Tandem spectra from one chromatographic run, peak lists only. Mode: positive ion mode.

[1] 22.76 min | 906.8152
(859.542 3), (770.848 3), (670.462 3), (566.887 5), (498.903 4), (496.896 5), (431.920 7), (430.916 22), (428.904 3), (362.928 19), (294.942 6), (293.933 4), (292.926 4), (226.951 56), (224.941 4), (173.107 3), (163.037 5), (160.035 3), (158.964 20), (156.956 10), (133.087 4), (90.976 100)

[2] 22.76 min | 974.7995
(566.886 14), (516.890 5), (498.896 15), (496.890 11), (431.919 8), (430.914 52), (362.925 39), (294.941 12), (292.931 10), (241.964 6), (226.952 35), (224.939 8), (216.923 6), (184.983 5), (176.064 16), (162.054 6), (159.974 6), (158.964 60), (156.953 32), (96.919 6), (91.980 5), (90.977 100)

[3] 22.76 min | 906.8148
(874.052 5), (758.795 5), (566.891 5), (498.896 6), (496.889 5), (431.915 7), (430.914 32), (363.925 6), (362.925 26), (294.939 9), (226.951 100), (216.924 8), (213.011 5), (177.118 6), (177.063 6), (158.964 54), (156.952 11), (144.937 6), (135.004 5), (101.070 10), (91.979 5), (90.977 96)

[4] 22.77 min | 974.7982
(909.641 5), (770.859 5), (757.551 5), (566.888 4), (498.897 6), (496.887 15), (467.386 5), (430.914 30), (362.926 19), (361.237 5), (294.939 11), (292.933 5), (292.919 6), (242.927 6), (226.951 56), (212.917 4), (174.123 8), (158.964 26), (156.954 17), (132.989 4), (92.982 4), (90.977 100)

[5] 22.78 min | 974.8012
(566.880 7), (559.447 5), (556.838 5), (527.410 5), (498.897 24), (496.893 6), (431.917 10), (430.913 38), (428.909 7), (362.926 35), (344.167 7), (322.143 5), (294.940 19), (292.929 11), (290.916 6), (242.928 4), (232.092 5), (226.950 30), (224.940 21), (158.964 23), (156.954 36), (90.977 100)

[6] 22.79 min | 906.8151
(498.900 9), (496.890 11), (437.185 5), (430.911 23), (428.901 4), (417.203 3), (387.189 3), (363.929 4), (362.925 27), (294.938 9), (292.933 5), (264.911 3), (226.951 50), (224.943 5), (216.921 4), (199.130 3), (174.129 4), (158.965 19), (156.956 19), (106.953 4), (95.015 3), (90.977 100)

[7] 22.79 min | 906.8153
(684.948 5), (566.889 8), (498.901 20), (496.893 12), (431.919 6), (430.913 24), (428.900 5), (362.927 29), (330.200 4), (271.120 5), (256.907 4), (226.951 55), (184.989 4), (177.069 4), (174.130 5), (162.052 4), (158.964 60), (156.954 23), (101.072 5), (90.977 100), (80.951 4), (55.053 6)

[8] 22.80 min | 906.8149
(874.075 4), (634.875 7), (566.894 6), (498.906 5), (496.891 7), (432.915 5), (431.917 5), (430.915 27), (363.935 5), (362.926 32), (360.918 7), (294.944 5), (227.955 9), (226.951 68), (224.941 7), (162.050 4), (159.047 5), (158.964 48), (156.955 22), (129.989 8), (109.103 5), (90.977 100)

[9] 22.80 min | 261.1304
(261.131 100), (202.084 8), (194.117 6), (190.086 10), (188.069 6), (175.065 5), (161.048 5), (147.069 10), (147.001 5), (146.077 4), (146.061 15), (133.051 8), (104.987 5), (104.049 7)

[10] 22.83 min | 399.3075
(399.308 100), (370.176 5), (259.149 2), (243.103 3), (226.088 3), (221.812 3), (199.133 3), (194.116 7), (172.047 3), (166.119 4), (165.114 3), (146.098 5), (129.990 4), (123.069 11), (101.070 5), (95.035 9), (81.019 27)

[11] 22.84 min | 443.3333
(443.333 100), (441.429 7), (402.247 3), (372.273 2), (341.013 5), (308.120 3), (302.188 3), (275.169 4), (275.111 3), (258.220 3), (240.916 4), (217.090 4), (208.084 3), (197.081 2), (190.105 6), (175.132 4), (118.087 3), (101.069 2), (90.982 5)

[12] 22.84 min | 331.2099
(331.212 100), (314.219 6), (313.139 8), (299.153 11), (285.170 7), (259.141 6), (255.106 7), (231.106 6), (198.128 9), (197.078 6), (182.101 8), (158.098 9), (144.082 6), (143.105 10), (134.100 7), (109.967 4), (98.984 8), (93.039 9), (59.049 12)

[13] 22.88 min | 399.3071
(399.308 100), (369.220 8), (369.197 6), (278.185 8), (261.140 6), (198.081 8), (186.135 11), (181.088 12), (180.098 10), (174.127 8), (173.132 11), (156.954 13), (150.087 7), (148.111 7), (134.999 9), (101.073 14), (90.976 13), (81.018 15), (69.068 11), (59.060 10), (57.070 15)

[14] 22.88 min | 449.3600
(449.360 100), (407.364 11), (376.301 11), (375.196 12), (346.118 10), (343.167 14), (272.122 12), (243.945 11), (230.102 13), (224.137 14), (184.985 10), (176.066 12), (175.954 12), (174.129 10), (171.104 11), (160.110 12), (158.966 15), (149.022 17), (134.097 9), (91.058 21), (90.977 14), (86.106 14)

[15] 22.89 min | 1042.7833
(634.872 7), (632.866 7), (566.889 21), (499.906 7), (498.901 63), (496.894 16), (430.913 32), (362.928 64), (294.944 7), (291.926 7), (226.951 63), (177.014 10), (159.967 9), (158.964 64), (156.954 46), (143.045 7), (140.067 7), (134.971 8), (132.080 8), (128.044 7), (90.977 100), (62.981 7)

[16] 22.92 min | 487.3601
(487.361 100), (472.386 5), (418.375 6), (346.245 7), (282.901 6), (232.110 6), (226.952 23), (224.941 5), (217.116 8), (216.923 11), (214.000 6), (211.119 5), (200.102 9), (194.114 16), (165.111 6), (158.962 17), (156.957 7), (147.003 5), (143.071 6), (90.978 14), (80.949 20), (45.031 7)

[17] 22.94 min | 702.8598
(700.674 4), (362.927 8), (292.928 4), (227.953 4), (226.951 100), (158.965 24), (156.954 4), (101.072 4), (90.977 66), (89.060 4)

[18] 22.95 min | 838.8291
(498.901 3), (430.913 24), (362.927 13), (362.906 3), (294.943 10), (227.954 5), (226.952 71), (194.118 4), (188.140 3), (174.130 4), (158.965 28), (156.955 14), (90.976 100), (80.947 4)

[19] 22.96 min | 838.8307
(836.579 3), (836.547 3), (430.913 23), (362.924 30), (362.900 3), (294.938 14), (292.930 4), (252.908 3), (232.089 4), (227.955 3), (226.951 78), (194.113 5), (170.967 3), (158.964 20), (156.953 10), (144.935 3), (92.982 3), (91.980 6), (90.977 100)

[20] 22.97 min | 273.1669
(273.169 100), (200.108 7), (187.037 7), (177.131 5), (176.141 5), (174.125 9), (159.067 7), (146.060 7), (145.030 10), (80.948 7), (62.982 19)

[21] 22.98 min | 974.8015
(702.848 5), (498.908 9), (496.886 9), (430.914 46), (362.926 37), (294.939 5), (242.928 5), (227.952 6), (226.953 34), (224.947 6), (196.112 6), (176.065 7), (174.130 4), (162.051 6), (158.963 42), (158.949 5), (156.955 19), (129.986 5), (112.051 6), (96.991 7), (90.977 100), (82.947 6)

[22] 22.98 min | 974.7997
(963.833 4), (906.815 9), (838.830 18), (804.932 3), (771.859 5), (770.842 16), (703.862 6), (702.860 37), (634.871 14), (566.894 9), (564.878 4), (430.914 11), (362.929 16), (294.939 7), (229.105 6), (226.952 100), (218.919 5), (158.965 30), (132.987 4), (129.987 4), (90.977 11), (62.980 3)

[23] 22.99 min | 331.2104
(331.211 100), (300.152 10), (286.142 4), (272.135 6), (259.127 6), (252.148 5), (224.939 5), (194.113 12), (184.112 10), (183.099 3), (170.099 6), (158.096 12), (144.080 5), (134.095 8), (132.989 9)

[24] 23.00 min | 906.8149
(898.615 5), (876.394 5), (634.870 6), (526.329 5), (519.307 5), (498.903 7), (430.911 31), (393.155 5), (362.925 40), (294.945 8), (292.929 10), (246.908 6), (226.953 69), (200.950 5), (198.955 7), (197.080 7), (163.033 5), (162.052 5), (158.964 60), (156.955 21), (106.950 6), (90.976 100)

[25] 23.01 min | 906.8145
(873.592 3), (623.433 3), (575.458 3), (564.879 4), (556.344 3), (430.912 31), (362.928 33), (360.917 3), (333.185 3), (294.937 4), (292.930 4), (271.048 3), (233.119 4), (226.952 53), (224.942 5), (184.985 4), (163.033 3), (158.964 21), (156.954 14), (135.004 4), (90.977 100)

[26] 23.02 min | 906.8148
(874.066 3), (527.018 3), (498.901 7), (430.911 17), (428.910 5), (364.940 4), (362.925 30), (355.259 3), (294.940 9), (292.925 6), (226.952 60), (224.940 8), (174.128 6), (164.921 4), (162.050 4), (160.967 4), (158.964 27), (156.956 4), (142.938 4), (90.976 100)

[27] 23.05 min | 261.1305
(261.130 100), (199.071 7), (194.113 10), (183.101 5), (175.062 26), (169.085 14), (160.969 8), (157.024 7), (147.068 27), (146.062 22), (104.048 11), (103.017 16), (93.057 10), (90.974 15), (78.045 11)

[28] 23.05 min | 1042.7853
(634.876 7), (566.889 12), (564.879 8), (529.049 5), (499.927 5), (498.904 13), (496.889 14), (493.979 5), (430.913 29), (362.925 15), (292.927 5), (273.071 5), (257.113 5), (226.950 58), (224.940 11), (206.063 5), (175.036 5), (158.964 48), (156.954 16), (132.989 5), (129.990 6), (90.977 100)

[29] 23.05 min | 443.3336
(443.334 100), (441.323 4), (398.195 4), (377.277 5), (308.120 4), (308.010 3), (286.246 4), (245.156 5), (238.957 4), (220.113 5), (202.073 4), (198.129 4), (183.104 7), (175.035 6), (158.962 6), (90.977 4), (69.070 7), (59.059 6)

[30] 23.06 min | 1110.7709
(906.809 8), (702.858 19), (636.886 9), (634.872 23), (566.889 38), (500.909 7), (498.904 10), (496.889 8), (430.915 50), (362.926 23), (298.026 8), (294.940 10), (248.038 6), (238.982 6), (226.952 75), (224.941 17), (218.925 8), (184.985 8), (176.066 10), (158.965 100), (156.953 15), (90.977 75)

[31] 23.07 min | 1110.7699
(702.864 10), (634.874 16), (566.889 14), (498.896 17), (430.912 41), (428.909 9), (362.978 7), (362.923 7), (312.042 12), (292.932 9), (242.926 10), (227.960 7), (226.951 64), (216.921 8), (187.990 7), (176.064 8), (161.017 8), (160.078 7), (158.964 94), (156.957 16), (135.004 6), (90.977 100)

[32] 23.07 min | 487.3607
(487.361 100), (461.271 7), (458.387 9), (415.100 8), (320.234 9), (316.208 7), (289.184 8), (282.897 7), (226.950 20), (216.922 16), (194.116 14), (176.072 10), (174.129 9), (171.108 8), (165.113 20), (158.967 13), (156.953 11), (117.067 7), (90.976 66), (81.018 9), (80.948 39), (65.005 10)

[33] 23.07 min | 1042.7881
(1040.205 6), (634.872 18), (602.894 6), (566.886 14), (498.901 18), (496.891 6), (430.914 27), (429.296 6), (362.926 25), (312.037 7), (292.925 10), (226.951 29), (175.131 5), (174.130 14), (164.031 5), (159.966 6), (158.965 40), (158.951 7), (156.955 40), (102.072 10), (95.084 5), (90.977 100)

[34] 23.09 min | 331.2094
(331.211 100), (315.186 11), (302.190 6), (299.150 6), (286.143 6), (255.090 7), (194.115 9), (158.099 15), (157.085 8), (146.089 13), (143.075 10), (79.056 9), (77.041 12)

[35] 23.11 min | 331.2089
(331.211 100), (326.731 4), (316.209 9), (315.184 7), (284.195 5), (265.105 8), (205.011 9), (194.111 8), (193.103 8), (159.120 5), (158.096 31), (143.070 6), (117.059 8), (98.983 11), (90.978 8), (72.078 7)

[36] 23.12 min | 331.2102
(331.210 100), (316.189 7), (302.174 5), (299.158 7), (273.139 5), (246.130 5), (222.126 6), (182.093 5), (158.095 13), (113.060 9), (90.977 10), (74.058 10)

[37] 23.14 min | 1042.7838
(838.828 7), (782.426 5), (566.882 8), (498.901 30), (496.894 11), (437.197 5), (430.914 51), (386.182 5), (362.926 29), (338.161 5), (320.223 8), (252.969 6), (227.958 5), (226.950 26), (184.984 6), (175.966 7), (174.131 5), (163.034 6), (162.050 6), (158.965 66), (156.955 10), (90.977 100)

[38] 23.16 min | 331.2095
(331.209 100), (301.171 4), (300.165 10), (299.157 6), (263.128 5), (259.140 4), (230.112 6), (224.952 6), (193.042 6), (184.115 14), (182.094 10), (161.113 4), (158.098 14), (144.080 6), (143.075 5), (109.102 6), (84.963 3), (81.055 6)

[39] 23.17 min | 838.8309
(536.602 4), (527.352 3), (433.115 3), (430.915 33), (430.886 4), (363.924 3), (362.927 39), (357.230 3), (303.079 4), (294.940 13), (293.928 3), (265.964 3), (227.956 3), (226.951 75), (224.940 6), (202.071 3), (158.964 35), (158.947 6), (156.952 13), (90.977 100)

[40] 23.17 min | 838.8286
(836.591 3), (498.904 8), (430.916 33), (387.188 3), (364.934 3), (362.926 33), (362.900 3), (298.024 5), (294.939 18), (292.932 4), (227.955 5), (226.952 85), (224.940 3), (216.918 4), (164.921 3), (158.965 31), (156.955 4), (90.977 100), (59.059 6)

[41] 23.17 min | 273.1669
(273.167 100), (259.133 8), (179.142 9), (148.088 20), (131.962 6), (103.957 6), (80.948 10), (79.053 10), (62.927 8)

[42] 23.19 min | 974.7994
(702.863 4), (634.879 4), (566.889 8), (530.272 4), (498.900 20), (430.914 50), (428.904 4), (418.263 6), (416.026 5), (401.185 4), (362.926 25), (338.878 4), (231.122 4), (226.951 43), (224.943 9), (183.993 5), (176.064 5), (161.018 4), (158.964 31), (156.953 8), (91.979 6), (90.976 100)

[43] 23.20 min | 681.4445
(681.445 100), (679.708 3), (679.557 3), (679.479 3), (599.405 4), (226.950 5), (216.922 3), (204.173 3), (195.117 3), (187.013 4), (184.110 4), (178.126 3), (174.127 3), (165.111 5), (159.037 3), (158.964 3), (132.079 3), (90.982 3), (90.976 3), (81.018 6), (59.060 3), (58.072 3)

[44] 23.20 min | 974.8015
(838.825 4), (770.847 8), (702.863 24), (634.875 14), (566.889 15), (496.389 5), (430.914 11), (362.925 16), (294.935 5), (227.957 6), (226.951 100), (162.051 3), (158.963 10), (101.070 3), (90.977 18)

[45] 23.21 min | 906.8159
(566.885 5), (498.901 16), (432.911 5), (430.913 28), (363.927 6), (362.926 50), (360.911 6), (294.936 5), (292.923 9), (228.953 5), (227.956 6), (226.951 100), (174.128 5), (161.022 5), (159.968 6), (158.963 41), (156.954 19), (129.988 5), (124.090 5), (93.070 5), (91.980 7), (90.977 86)

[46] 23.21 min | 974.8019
(907.824 6), (766.454 6), (719.829 6), (620.420 6), (566.885 11), (498.900 13), (431.921 7), (430.913 57), (428.904 11), (388.939 5), (363.933 6), (362.927 28), (361.075 5), (254.996 6), (226.953 60), (224.937 5), (216.921 12), (176.066 11), (158.965 55), (129.989 11), (125.097 8), (90.977 100)

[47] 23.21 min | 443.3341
(443.333 100), (414.813 2), (385.157 3), (375.140 3), (374.170 2), (361.269 3), (315.179 2), (309.169 3), (302.153 6), (289.183 3), (250.111 2), (246.129 5), (245.161 3), (224.141 3), (204.175 4), (184.116 3), (173.082 3), (158.966 3), (101.073 3)

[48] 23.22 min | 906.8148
(702.855 4), (635.532 4), (566.889 8), (502.033 4), (498.901 7), (430.912 28), (428.905 5), (405.229 4), (362.926 23), (295.941 4), (294.940 4), (292.929 7), (255.215 4), (227.955 7), (226.951 46), (224.941 4), (158.964 28), (156.955 14), (135.004 4), (134.096 4), (90.977 100), (80.951 5)

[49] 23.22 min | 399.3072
(399.309 100), (373.264 4), (369.155 6), (338.146 6), (327.181 3), (325.169 6), (312.119 7), (230.100 5), (206.092 9), (194.115 7), (182.089 5), (166.119 4), (137.019 8), (136.078 4), (122.056 4), (111.084 9), (108.041 9), (102.068 6), (101.071 14), (90.975 5), (81.018 18), (70.063 8)

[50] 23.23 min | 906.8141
(700.852 3), (566.886 4), (498.899 5), (431.918 6), (430.915 18), (388.736 4), (366.213 4), (362.925 53), (360.915 7), (336.922 4), (292.931 4), (263.197 4), (227.955 5), (226.952 74), (174.127 3), (158.963 12), (156.954 17), (140.069 4), (91.979 4), (90.976 100), (89.061 4), (69.044 5)

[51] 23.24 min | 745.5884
(745.590 100), (743.711 6), (552.257 3), (503.878 3), (499.263 3), (350.890 4), (349.239 3), (331.217 3), (292.924 4), (226.952 17), (200.954 6), (186.092 3), (185.117 3), (168.184 3), (163.070 3), (142.099 3), (106.951 3), (101.070 6), (90.976 5), (89.058 3), (81.017 4), (64.978 5)

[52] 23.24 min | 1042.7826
(1040.897 3), (1040.823 3), (702.936 4), (634.863 4), (632.864 3), (566.892 7), (564.877 5), (499.902 4), (498.899 4), (431.917 6), (430.915 14), (428.906 4), (362.927 11), (312.047 3), (226.952 19), (224.943 5), (162.941 4), (158.965 34), (156.953 14), (124.941 4), (90.976 100), (81.068 4)

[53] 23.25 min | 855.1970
(855.197 100), (838.832 4), (389.014 7), (362.948 4), (356.233 4), (301.056 5), (284.049 6), (275.108 5), (226.950 6), (219.121 5), (208.035 4), (189.062 4), (184.979 4), (176.069 7), (175.031 7), (174.129 9), (158.967 4), (158.097 4), (93.068 4), (90.976 13), (73.046 6), (71.084 4)

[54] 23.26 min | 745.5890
(745.589 100), (743.712 5), (725.805 3), (399.149 3), (362.927 4), (353.168 3), (340.195 3), (277.910 3), (270.976 3), (269.075 4), (226.952 9), (226.937 4), (208.115 3), (176.062 4), (156.952 3), (145.099 3), (131.083 4), (122.061 3), (102.125 3), (101.071 8), (90.976 4), (64.977 7)

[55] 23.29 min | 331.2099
(331.210 100), (317.165 4), (301.165 4), (300.159 4), (285.146 6), (263.159 8), (261.150 6), (260.130 4), (258.132 6), (238.163 3), (205.087 3), (196.110 3), (171.105 9), (158.097 12), (144.081 11), (101.079 7), (98.984 4), (91.062 4), (62.982 7)

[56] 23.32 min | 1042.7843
(1042.777 6), (907.815 6), (906.810 5), (838.830 14), (771.847 4), (770.841 26), (703.865 9), (702.864 8), (635.881 4), (634.873 9), (500.905 4), (430.913 19), (363.927 4), (362.926 34), (294.939 12), (283.151 4), (240.949 4), (227.951 4), (226.951 100), (158.965 12), (156.955 4), (90.976 5)

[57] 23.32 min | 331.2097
(331.210 100), (299.155 13), (287.156 9), (285.136 8), (284.255 6), (275.124 12), (265.140 6), (260.147 6), (259.134 10), (258.240 7), (258.137 6), (243.106 10), (195.106 6), (172.111 6), (171.105 11), (170.097 7), (159.098 9), (132.081 9), (108.079 10), (86.096 6), (78.049 11), (73.026 7)

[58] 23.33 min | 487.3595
(487.360 100), (445.340 6), (424.278 7), (348.263 6), (332.235 7), (292.205 6), (285.006 6), (233.141 9), (227.956 9), (226.951 27), (217.007 6), (216.926 9), (210.107 12), (195.119 7), (194.115 22), (165.112 8), (158.961 10), (147.003 6), (135.099 7), (101.070 8), (90.976 29), (80.948 21)

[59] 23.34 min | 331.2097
(331.212 100), (315.186 5), (300.154 12), (285.152 9), (282.127 5), (243.103 5), (222.126 8), (210.093 7), (194.113 13), (191.142 14), (184.114 11), (171.106 8), (171.062 10), (159.116 10), (159.099 10), (158.096 17), (147.001 12), (144.084 9), (118.066 4), (101.072 5), (98.983 8), (83.051 7)

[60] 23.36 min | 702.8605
(700.671 6), (430.911 10), (362.926 7), (294.937 7), (227.954 3), (226.951 100), (158.964 25), (90.977 50)

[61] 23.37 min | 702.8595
(430.912 4), (362.927 12), (294.941 5), (228.955 3), (226.951 100), (224.940 4), (174.127 3), (158.964 9), (90.976 70)

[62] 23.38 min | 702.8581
(700.672 7), (430.914 3), (362.926 26), (294.940 8), (292.931 3), (227.953 5), (226.952 100), (224.940 5), (158.964 18), (156.955 8), (90.976 61)

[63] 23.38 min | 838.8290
(498.901 5), (430.913 16), (362.926 43), (294.938 15), (292.930 4), (226.952 58), (224.944 4), (158.965 35), (156.955 6), (90.976 100), (59.061 3)

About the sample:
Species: Pseudomonas aeruginosa
Instrument: timsTOF Pro
Preparation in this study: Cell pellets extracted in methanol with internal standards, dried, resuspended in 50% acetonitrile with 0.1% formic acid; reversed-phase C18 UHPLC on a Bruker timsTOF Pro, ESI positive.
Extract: methanol
Medium: LB medium
Strain: isolate F1764
Time: grown to OD600 about 2
Method: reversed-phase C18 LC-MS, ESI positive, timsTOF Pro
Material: bacterial cell pellet
Project: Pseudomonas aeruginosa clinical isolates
